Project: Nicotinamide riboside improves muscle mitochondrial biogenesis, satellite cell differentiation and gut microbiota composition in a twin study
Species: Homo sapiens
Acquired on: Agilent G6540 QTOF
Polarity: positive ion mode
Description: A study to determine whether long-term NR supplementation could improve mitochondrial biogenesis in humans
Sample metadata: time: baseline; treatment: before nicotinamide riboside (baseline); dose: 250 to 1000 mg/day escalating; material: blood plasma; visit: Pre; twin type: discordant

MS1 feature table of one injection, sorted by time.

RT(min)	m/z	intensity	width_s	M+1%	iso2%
6.98	538.041	4.1e2	4	-	-
6.99	502.085	6.0e2	7	-	-
6.99	501.080	5.9e2	2	-	-
6.99	524.067	5.8e2	6	-	-
6.99	157.133	5.7e2	5	-	-
6.99	208.134	5.4e2	9	-	-
6.99	538.538	4.4e2	35	-	-
6.99	239.147	4.1e2	15	-	-
7.00	243.287	5.3e2	17	-	-
7.00	556.019	4.5e2	6	-	-
7.01	111.055	1.0e3	2	-	-
7.01	395.357	6.6e2	10	-	-
7.01	211.087	4.3e2	4	-	-
7.02	483.408	5.7e2	16	-	-
7.03	143.118	5.5e2	18	-	-
7.03	203.065	5.5e2	6	-	-
7.05	139.123	1.3e3	4	-	-
7.05	125.071	6.3e2	6	-	-
7.06	114.066	5.5e2	3	-	-
7.06	372.274	4.8e2	4	-	-
7.06	428.383	3.8e2	20	-	-
7.07	126.104	1.2e3	2	-	-
7.07	322.285	5.3e2	15	-	-
7.07	184.144	4.4e2	6	-	-
7.08	171.149	5.6e2	9	-	-
7.08	162.113	5.3e2	6	-	-
7.08	266.222	4.7e2	7	-	-
7.09	251.182	4.8e2	7	-	-
7.09	213.143	4.7e2	9	-	-
7.09	158.963	4.3e2	15	-	-
7.09	198.160	3.9e2	4	-	-
7.11	184.985	1.6e3	8	-	-
7.11	186.979	5.4e2	5	-	-
7.11	658.509	5.0e2	16	-	-
7.11	363.308	4.0e2	4	-	-
7.12	384.400	5.3e2	9	-	-
7.13	311.314	5.5e2	5	-	-
7.13	213.196	5.0e2	4	-	-
7.13	225.133	4.4e2	10	-	-
7.14	197.100	1.6e3	3	-	-
7.14	237.232	5.2e2	19	-	-
7.14	780.635	4.8e2	34	-	-
7.14	469.389	4.4e2	9	-	-
7.15	435.324	9.2e2	13	-	-
7.16	212.143	8.6e2	8	-	-
7.16	364.342	6.5e2	16	-	-
7.16	251.183	4.5e2	5	-	-
7.16	644.493	3.9e2	16	-	-
7.17	377.324	6.6e2	6	-	-
7.18	167.013	7.4e2	6	-	-
7.18	90.935	4.6e2	23	-	-
7.18	440.384	3.7e2	6	-	-
7.19	316.320	5.7e2	28	-	-
7.19	203.063	4.8e2	2	-	-
7.19	391.342	4.7e2	10	-	-
7.20	435.319	5.7e2	11	-	-
7.20	166.121	3.9e2	3	-	-
7.21	186.981	6.9e2	13	-	-
7.21	158.964	5.6e2	6	-	-
7.21	513.418	5.0e2	10	-	-
7.21	628.499	4.1e2	26	-	-
7.23	437.344	5.8e2	12	-	-
7.23	145.076	5.6e2	16	-	-
7.23	243.288	4.9e2	11	-	-
7.24	537.532	7.9e2	10	-	-
7.24	223.987	4.7e2	7	-	-
7.24	420.001	4.6e2	7	-	-
7.25	452.394	1.2e3	23	-	-
7.25	181.169	5.0e2	6	-	-
7.26	312.362	7.3e2	31	-	-
7.26	162.112	4.3e2	8	-	-
7.26	368.998	3.9e2	17	-	-
7.27	157.060	4.1e2	3	-	-
7.27	428.334	3.9e2	6	-	-
7.28	229.199	5.5e2	9	-	-
7.28	171.148	4.8e2	13	-	-
7.28	137.071	4.2e2	4	-	-
7.29	347.137	1.1e3	3	-	-
7.29	129.102	8.1e2	3	-	-
7.29	142.097	6.1e2	18	-	-
7.29	336.321	6.0e2	5	-	-
7.29	565.566	5.6e2	40	-	-
7.30	84.080	8.9e2	3	-	-
7.30	272.235	5.4e2	20	-	-
7.30	247.037	5.1e2	3	-	-
7.30	425.366	4.3e2	10	-	-
7.30	409.372	4.1e2	18	-	-
7.31	227.173	8.9e2	5	-	-
7.31	136.111	8.8e2	5	-	-
7.32	325.202	5.2e2	11	-	-
7.32	158.962	4.6e2	13	-	-
7.33	322.284	6.8e2	6	-	-
7.33	123.054	6.3e2	15	-	-
7.34	131.929	5.3e2	8	-	-
7.34	282.280	3.7e2	5	-	-
7.35	115.086	1.1e3	3	-	-
7.35	398.374	4.1e2	6	-	-
7.36	244.191	1.0e3	15	-	-
7.37	336.318	5.9e2	15	-	-
7.37	169.061	4.7e2	13	-	-
7.37	413.266	4.5e2	15	-	-
7.37	223.218	4.0e2	4	-	-
7.38	141.959	1.7e3	15	-	-
7.38	199.132	7.2e2	4	-	-
7.39	340.348	4.8e2	12	-	-
7.39	453.397	4.4e2	16	-	-
7.40	336.324	7.7e2	12	-	-
7.40	287.888	5.4e2	5	-	-
7.41	172.956	9.7e2	14	-	-
7.41	208.134	7.0e2	7	-	-
7.42	364.340	9.6e2	15	-	-
7.42	614.484	7.8e2	23	-	-
7.42	103.050	4.2e2	20	-	-
7.42	325.198	3.7e2	4	-	-
7.43	214.182	4.3e2	3	-	-
7.44	316.318	7.0e2	6	-	-
7.44	227.173	5.8e2	7	-	-
7.44	497.424	4.2e2	29	-	-
7.45	276.119	8.5e2	2	-	-
7.45	229.198	6.6e2	6	-	-
7.45	243.288	5.3e2	4	-	-
7.45	413.267	4.2e2	11	-	-
7.45	174.955	4.1e2	15	-	-
7.47	469.393	3.9e2	19	-	-
7.48	137.070	4.0e2	4	-	-
7.49	181.988	4.8e2	8	-	-
7.49	195.148	3.9e2	10	-	-
7.50	311.313	4.0e2	13	-	-
7.51	227.153	6.5e2	4	-	-
7.51	145.076	4.5e2	6	-	-
7.52	226.159	6.5e2	10	-	-
7.52	380.342	4.4e2	4	-	-
7.52	209.945	4.1e2	5	-	-
7.53	114.055	5.2e2	13	-	-
7.54	199.131	7.7e2	4	-	-
7.54	140.960	5.6e2	4	-	-
7.54	237.233	4.6e2	6	-	-
7.54	675.674	4.2e2	23	-	-
7.55	540.450	5.2e2	8	-	-
7.55	112.039	4.8e2	27	-	-
7.56	355.011	1.2e3	4	-	-
7.56	203.065	4.6e2	13	-	-
7.56	316.321	4.6e2	11	-	-
7.56	527.438	4.4e2	4	-	-
7.58	364.341	7.4e2	7	-	-
7.58	358.367	5.4e2	21	-	-
7.59	239.016	1.1e3	4	-	-
7.59	265.015	7.7e2	4	-	-
7.59	241.014	5.3e2	4	-	-
7.59	124.039	3.8e2	10	-	-
7.60	223.990	8.5e2	5	-	-
7.60	197.990	8.2e2	4	-	-
7.60	112.007	4.3e2	5	-	-
7.60	153.139	4.0e2	9	-	-
7.61	350.015	1.4e3	4	-	-
7.61	141.006	6.2e2	4	-	-
7.61	285.972	3.8e2	3	-	-
7.62	212.144	6.3e2	7	-	-
7.62	600.463	5.1e2	10	-	-
7.63	107.069	4.0e2	7	-	-
7.64	255.940	4.7e2	5	-	-
7.65	266.222	4.8e2	9	-	-
7.66	244.194	6.8e2	6	-	-
7.66	584.473	5.6e2	8	-	-
7.66	428.339	5.3e2	7	-	-
7.67	311.313	6.6e2	10	-	-
7.68	370.999	1.2e3	3	-	-
7.68	239.149	4.9e2	10	-	-
7.69	199.130	5.6e2	9	-	-
7.69	709.515	4.1e2	7	-	-
7.70	170.091	4.6e2	6	-	-
7.70	369.384	3.8e2	9	-	-
7.71	437.345	5.7e2	24	-	-
7.71	279.159	4.5e2	26	-	-
7.71	924.007	3.9e2	5	-	-
7.73	336.319	6.4e2	12	-	-
7.73	111.055	5.6e2	17	-	-
7.73	282.280	4.1e2	12	-	-
7.73	266.223	4.1e2	6	-	-
7.73	644.491	3.8e2	7	-	-
7.74	226.159	6.0e2	6	-	-
7.74	225.130	5.2e2	35	-	-
7.75	214.180	4.8e2	4	-	-
7.75	658.509	4.3e2	37	-	-
7.75	124.039	4.1e2	6	-	-
7.77	169.061	4.7e2	12	-	-
7.77	242.220	4.2e2	3	-	-
7.77	469.393	3.9e2	18	-	-
7.78	182.985	1.7e3	15	-	-
7.78	181.170	3.8e2	7	-	-
7.79	168.123	6.4e2	11	-	-
7.80	184.986	5.7e2	10	-	-
7.81	172.956	7.2e2	9	-	-
7.81	351.330	4.3e2	12	-	-
7.81	538.537	4.1e2	13	-	-
7.83	208.133	6.9e2	9	-	-
7.83	413.266	3.9e2	7	-	-
7.84	229.200	4.9e2	19	-	-
7.84	199.134	4.5e2	4	-	-
7.84	419.315	4.3e2	4	-	-
